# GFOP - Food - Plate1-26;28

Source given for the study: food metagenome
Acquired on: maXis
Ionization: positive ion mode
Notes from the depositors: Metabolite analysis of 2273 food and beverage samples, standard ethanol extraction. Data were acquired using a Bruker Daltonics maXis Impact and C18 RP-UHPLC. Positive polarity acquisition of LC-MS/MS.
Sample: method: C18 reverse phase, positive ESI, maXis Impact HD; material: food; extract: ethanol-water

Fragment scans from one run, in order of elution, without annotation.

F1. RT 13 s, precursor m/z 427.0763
365.106 0.158
279.038 1.000
261.028 0.479
237.027 0.104
219.018 0.162
201.006 0.124
189.006 0.152
177.006 0.096
170.996 0.150
158.995 0.107

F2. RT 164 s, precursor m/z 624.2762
622.029 1.000
558.018 0.038
540.006 0.109
477.989 0.044
475.994 0.022
455.988 0.022
415.971 0.014
413.977 0.017
393.971 0.023
331.954 0.012

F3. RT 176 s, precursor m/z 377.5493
240.135 0.136
239.149 0.138
209.127 0.115
187.107 0.135
169.097 0.136
147.043 0.127
141.102 0.178
136.075 1.000
129.102 0.513
84.082 0.166

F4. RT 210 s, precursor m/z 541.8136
530.296 0.151
303.131 0.100
245.133 0.161
244.129 1.000
227.103 0.071
216.134 0.138
216.096 0.218
147.077 0.357
130.050 0.070
129.102 0.071

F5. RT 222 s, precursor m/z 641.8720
416.210 0.030
245.132 0.110
244.129 1.000
227.103 0.078
216.135 0.037
216.099 0.043
201.122 0.053
173.128 0.139
147.075 0.196
130.049 0.038

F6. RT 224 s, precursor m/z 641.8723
246.136 0.031
245.131 0.109
244.128 1.000
227.104 0.057
216.134 0.042
216.098 0.048
201.124 0.062
173.128 0.165
147.076 0.252
130.049 0.061

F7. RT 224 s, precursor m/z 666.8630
640.349 0.155
622.028 0.248
218.123 0.107
217.118 1.000
199.108 0.113
198.087 0.111
185.130 0.101
157.133 0.281
86.097 0.151
70.064 0.094

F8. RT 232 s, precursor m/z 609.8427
432.249 0.243
331.162 0.146
230.114 0.259
228.180 0.110
227.175 0.661
200.184 0.137
199.180 1.000
173.128 0.112
129.102 0.311
86.096 0.252

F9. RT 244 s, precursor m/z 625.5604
624.036 0.058
623.032 0.336
622.029 1.000
558.016 0.052
541.008 0.034
540.006 0.143
477.989 0.066
475.995 0.035
455.988 0.030
393.970 0.037

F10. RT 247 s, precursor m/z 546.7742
529.258 0.071
205.096 0.230
189.077 0.177
188.070 1.000
183.149 0.211
159.091 0.184
146.059 0.151
129.102 0.247
84.082 0.074
70.066 0.095

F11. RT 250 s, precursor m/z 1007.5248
939.978 0.420
705.379 0.373
559.280 0.357
558.277 0.992
478.251 0.610
471.247 0.782
342.201 0.666
330.167 0.499
229.117 1.000
201.123 0.551

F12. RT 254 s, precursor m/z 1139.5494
822.327 0.589
735.296 0.417
705.380 0.403
606.252 0.419
508.276 0.335
493.169 1.000
478.251 0.500
465.174 0.467
395.193 0.453
394.101 0.541

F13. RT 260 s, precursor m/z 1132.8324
860.796 0.625
860.463 0.650
860.128 0.466
477.224 0.448
376.175 0.492
263.089 0.686
245.078 1.000
243.135 0.386
215.140 0.368
203.086 0.428

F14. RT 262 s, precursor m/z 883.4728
883.474 0.229
733.880 0.101
652.347 0.166
301.196 0.186
300.193 0.612
245.131 0.237
244.130 1.000
201.124 0.559
173.129 0.182
136.076 0.158

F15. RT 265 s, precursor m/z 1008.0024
1008.002 1.000
950.961 0.061
535.324 0.062
416.237 0.130
415.234 0.498
325.187 0.155
318.180 0.059
212.102 0.110
211.143 0.236
183.149 0.170

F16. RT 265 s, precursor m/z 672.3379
325.189 0.123
212.102 0.260
211.144 0.181
205.097 0.338
189.072 0.127
188.070 1.000
183.148 0.267
159.090 0.185
146.059 0.124
129.102 0.105

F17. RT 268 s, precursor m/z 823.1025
366.219 0.087
365.220 0.177
337.225 0.260
252.137 0.076
231.117 0.228
230.114 1.000
217.134 0.099
213.087 0.088
183.149 0.074
155.079 0.101

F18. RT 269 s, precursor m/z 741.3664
714.387 0.082
610.820 0.078
264.141 0.179
263.138 1.000
261.091 0.105
245.126 0.110
233.094 0.161
226.154 0.191
217.135 0.198
166.087 0.084

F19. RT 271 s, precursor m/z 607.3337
399.201 0.114
365.216 0.116
337.221 0.241
245.129 0.156
230.113 1.000
213.160 0.139
213.086 0.132
185.164 0.148
183.147 0.114
136.075 0.196

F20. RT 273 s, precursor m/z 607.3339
337.224 0.190
245.127 0.121
231.118 0.122
230.114 1.000
213.157 0.158
213.086 0.146
185.164 0.203
183.149 0.131
155.081 0.272
136.076 0.128

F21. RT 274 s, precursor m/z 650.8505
594.324 0.125
365.218 0.202
337.223 0.290
300.192 0.229
231.115 0.108
230.113 1.000
213.086 0.129
201.123 0.347
173.128 0.210
155.081 0.127

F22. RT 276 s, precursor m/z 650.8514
594.324 0.120
365.217 0.144
337.224 0.394
300.190 0.171
231.117 0.130
230.113 1.000
217.132 0.110
201.124 0.447
173.129 0.323
155.080 0.151

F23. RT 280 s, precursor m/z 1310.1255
1310.126 1.000
719.346 0.176
718.341 0.390
690.344 0.123
606.258 0.084
605.258 0.276
534.219 0.091
416.237 0.164
415.234 0.574
211.143 0.137

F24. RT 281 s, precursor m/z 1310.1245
1310.126 1.000
719.342 0.190
718.343 0.473
690.345 0.160
605.259 0.236
546.268 0.108
534.219 0.121
416.236 0.162
415.234 0.717
211.145 0.163

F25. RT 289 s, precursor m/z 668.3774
622.027 0.318
467.207 0.106
246.116 0.148
245.114 1.000
243.134 0.111
225.126 0.103
217.133 0.099
201.128 0.119
183.115 0.116
139.039 0.136

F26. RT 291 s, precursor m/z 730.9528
730.953 0.557
672.917 0.213
616.372 0.309
615.873 0.382
559.329 0.325
510.804 0.250
310.213 0.203
231.170 0.219
197.128 0.687
169.133 1.000

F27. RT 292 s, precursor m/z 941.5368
941.538 1.000
731.456 0.181
730.952 0.218
730.376 0.205
441.307 0.283
421.172 0.708
292.129 0.903
197.128 0.197
181.097 0.301
136.075 0.476

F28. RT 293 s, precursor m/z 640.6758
595.324 0.052
292.129 0.171
275.101 0.056
182.099 0.048
181.097 0.220
169.134 0.102
147.042 0.070
137.078 0.077
136.074 1.000
86.098 0.075

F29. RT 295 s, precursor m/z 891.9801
726.420 0.396
725.418 1.000
707.408 0.460
626.351 0.397
583.324 0.860
475.222 0.942
326.171 0.502
296.197 0.409
230.114 0.416
227.102 0.733

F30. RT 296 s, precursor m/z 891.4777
725.420 0.759
707.407 0.410
626.352 0.305
583.322 0.782
475.222 1.000
331.160 0.434
326.170 0.421
296.197 0.403
230.113 0.355
227.102 0.675

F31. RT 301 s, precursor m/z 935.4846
821.417 0.065
708.334 0.079
526.271 0.070
395.230 0.089
342.183 0.201
341.181 1.000
296.159 0.070
245.131 0.071
244.129 0.339
120.081 0.114

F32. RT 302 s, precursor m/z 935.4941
708.336 0.073
526.271 0.057
458.198 0.057
395.232 0.081
342.187 0.217
341.185 1.000
278.152 0.058
245.132 0.064
244.131 0.382
120.081 0.100

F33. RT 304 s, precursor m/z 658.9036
574.385 0.484
421.291 0.239
365.244 0.249
364.241 0.809
324.235 0.327
292.135 0.759
251.154 1.000
211.147 0.464
205.100 0.612
188.075 0.758

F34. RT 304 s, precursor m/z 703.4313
647.347 0.380
421.183 0.288
292.133 0.566
258.110 0.245
231.176 0.803
227.180 1.000
199.183 0.482
181.101 0.228
136.078 0.909
86.098 0.477

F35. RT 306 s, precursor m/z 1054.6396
1054.642 1.000
648.351 0.310
647.353 0.661
518.304 0.187
441.318 0.227
421.177 0.357
390.245 0.250
292.133 0.523
227.180 0.353
136.078 0.227

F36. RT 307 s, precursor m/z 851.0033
550.296 0.335
441.314 0.373
438.212 0.260
437.210 1.000
409.215 0.494
338.139 0.539
231.173 0.517
211.147 0.313
183.151 0.271
169.136 0.595

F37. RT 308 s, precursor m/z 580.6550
514.281 0.359
500.295 0.287
478.238 0.432
424.219 0.580
409.211 0.275
338.138 0.297
231.172 0.327
169.136 1.000
167.083 0.251
70.067 0.479

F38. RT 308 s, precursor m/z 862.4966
862.495 1.000
812.958 0.039
812.456 0.060
754.888 0.024
741.957 0.026
437.206 0.035
409.215 0.025
338.138 0.031
231.174 0.032
169.136 0.027

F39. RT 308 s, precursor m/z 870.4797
870.480 1.000
863.983 0.035
863.476 0.044
862.981 0.037
862.470 0.045
861.971 0.050
861.472 0.075
860.967 0.037
820.449 0.038
136.076 0.030

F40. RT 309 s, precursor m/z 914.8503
653.369 0.979
638.360 0.324
584.335 0.344
583.333 1.000
475.229 0.975
453.251 0.536
342.186 0.324
340.164 0.465
326.175 0.457
227.105 0.767

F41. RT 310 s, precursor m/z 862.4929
862.492 1.000
813.467 0.047
812.935 0.042
812.454 0.102
638.360 0.042
550.297 0.048
437.206 0.059
211.143 0.047
169.135 0.074
86.096 0.064

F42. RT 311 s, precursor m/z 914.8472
653.371 0.820
638.359 0.436
584.330 0.460
583.330 0.911
475.227 1.000
455.271 0.485
453.251 0.741
340.166 0.491
326.174 0.532
227.104 0.833

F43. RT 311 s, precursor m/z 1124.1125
1057.547 0.354
638.357 0.395
584.333 0.354
583.330 0.875
476.229 0.209
475.227 1.000
455.269 0.331
326.176 0.503
249.128 0.228
227.103 0.509

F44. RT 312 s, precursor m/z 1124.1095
1057.550 0.249
638.353 0.355
584.331 0.343
583.327 0.764
476.231 0.221
475.225 1.000
455.269 0.250
326.176 0.394
296.199 0.224
227.103 0.610

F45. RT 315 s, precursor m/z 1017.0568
988.530 0.263
638.354 0.281
584.330 0.321
583.325 0.733
475.226 1.000
326.172 0.318
300.193 0.590
249.128 0.283
227.102 0.590
201.124 0.333

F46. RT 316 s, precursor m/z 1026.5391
475.224 0.219
463.257 0.140
340.163 0.145
301.198 0.108
300.193 1.000
227.102 0.119
226.118 0.091
202.124 0.116
201.124 0.799
173.128 0.329

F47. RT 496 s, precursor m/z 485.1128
485.114 1.000

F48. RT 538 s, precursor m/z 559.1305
559.130 1.000
286.010 0.055

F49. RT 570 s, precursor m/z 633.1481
633.150 1.000
361.029 0.019
357.066 0.070
356.068 0.040
355.069 0.035
301.060 0.019
299.063 0.039
285.007 0.033
225.062 0.024
223.061 0.020

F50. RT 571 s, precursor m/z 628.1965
371.102 0.223
359.030 0.240
357.068 0.183
356.070 0.428
355.070 1.000
299.062 0.493
285.008 0.351
225.043 0.206
224.065 0.152
223.063 0.498

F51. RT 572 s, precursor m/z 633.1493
633.150 1.000
357.072 0.054
356.068 0.037
355.071 0.024
301.058 0.024
287.008 0.022
225.049 0.024
223.061 0.023
184.888 0.023

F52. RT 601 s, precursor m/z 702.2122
603.547 0.120
429.086 0.179
371.106 0.183
359.029 0.342
356.069 0.213
355.070 1.000
300.064 0.137
299.063 0.447
285.010 0.335
223.064 0.434

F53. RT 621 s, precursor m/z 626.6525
625.039 0.108
624.029 0.613
623.032 1.000
622.026 0.078
559.017 0.092
542.018 0.064
541.011 0.187
414.979 0.057
190.901 0.124
188.904 0.046

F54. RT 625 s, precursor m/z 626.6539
625.044 0.076
624.035 0.534
623.031 1.000
559.023 0.083
541.005 0.134
540.006 0.090
477.000 0.070
415.976 0.067
284.819 0.082
190.903 0.164

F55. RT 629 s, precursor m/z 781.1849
781.187 0.871
357.071 0.060
356.074 0.028
355.070 0.042
342.776 0.052
301.061 0.023
284.813 0.033
185.076 0.029
184.073 1.000
146.984 0.032

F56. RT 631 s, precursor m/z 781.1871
781.187 0.475
722.483 0.030
597.479 0.027
575.500 0.027
387.288 0.027
342.781 0.042
284.814 0.084
185.074 0.041
184.072 1.000
146.981 0.026

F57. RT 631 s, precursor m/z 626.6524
625.037 0.089
624.033 0.580
623.032 1.000
542.010 0.056
541.006 0.177
540.005 0.070
478.991 0.054
456.991 0.052
331.957 0.053
190.901 0.169

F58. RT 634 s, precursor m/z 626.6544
625.040 0.073
624.034 0.745
623.031 1.000
560.021 0.062
559.014 0.087
541.020 0.110
478.989 0.078
477.987 0.058
456.992 0.065
190.900 0.230

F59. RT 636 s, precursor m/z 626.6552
625.037 0.162
624.032 0.829
623.030 1.000
560.026 0.066
559.023 0.066
542.013 0.076
541.006 0.165
478.993 0.111
477.990 0.069
190.901 0.338

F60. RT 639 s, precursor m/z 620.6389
558.017 0.384
541.003 0.135
540.005 1.000
477.988 0.381
475.993 0.127
455.988 0.172
415.970 0.149
413.973 0.099
393.970 0.164
331.955 0.134
